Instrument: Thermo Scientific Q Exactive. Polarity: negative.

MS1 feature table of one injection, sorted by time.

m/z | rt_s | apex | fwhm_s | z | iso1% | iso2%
349.151 | 160 | 1.5e6 | 2 | - | - | -
151.076 | 160 | 1.3e6 | 6 | - | - | -
389.147 | 160 | 9.8e5 | 4 | - | - | -
131.071 | 160 | 8.8e5 | 6 | - | - | -
139.040 | 160 | 8.1e5 | 7 | - | - | -
109.066 | 160 | 8.0e5 | 5 | - | - | -
141.056 | 160 | 8.0e5 | 6 | - | - | -
223.098 | 160 | 7.9e5 | 5 | - | - | -
158.061 | 160 | 7.1e5 | 4 | - | - | -
95.050 | 160 | 6.6e5 | 4 | - | - | -
383.280 | 160 | 5.5e5 | 5 | - | - | -
300.117 | 160 | 5.0e5 | 2 | - | - | -
195.103 | 161 | 1.2e6 | 8 | - | - | -
141.092 | 161 | 8.6e5 | 5 | - | - | -
240.096 | 161 | 7.9e5 | 5 | - | - | -
241.039 | 161 | 6.7e5 | 2 | - | - | -
158.054 | 161 | 5.3e5 | 2 | - | - | -
217.108 | 161 | 6.2e5 | 7 | - | - | -
115.076 | 161 | 1.0e6 | 11 | - | - | -
143.035 | 161 | 5.3e5 | 6 | - | - | -
146.025 | 161 | 3.8e5 | 3 | - | - | -
321.156 | 161 | 1.3e6 | 3 | - | - | -
217.072 | 161 | 1.2e6 | 4 | - | - | -
127.077 | 161 | 1.1e6 | 7 | - | - | -
299.027 | 161 | 8.5e5 | 3 | - | - | -
377.101 | 161 | 6.2e5 | 2 | - | - | -
305.125 | 161 | 5.6e5 | 5 | - | - | -
171.066 | 162 | 1.4e6 | 6 | - | - | -
421.165 | 162 | 1.3e6 | 3 | - | - | -
391.153 | 162 | 1.3e6 | 2 | - | - | -
347.127 | 162 | 1.3e6 | 2 | - | - | -
363.157 | 162 | 1.3e6 | 2 | - | - | -
305.117 | 162 | 1.2e6 | 2 | - | - | -
377.137 | 162 | 1.2e6 | 3 | - | - | -
333.111 | 162 | 1.2e6 | 2 | - | - | -
467.206 | 162 | 1.2e6 | 2 | - | - | -
449.174 | 162 | 1.2e6 | 2 | - | - | -
351.158 | 162 | 1.1e6 | 2 | - | - | -
325.106 | 162 | 9.4e5 | 2 | - | - | -
451.174 | 162 | 9.2e5 | 2 | - | - | -
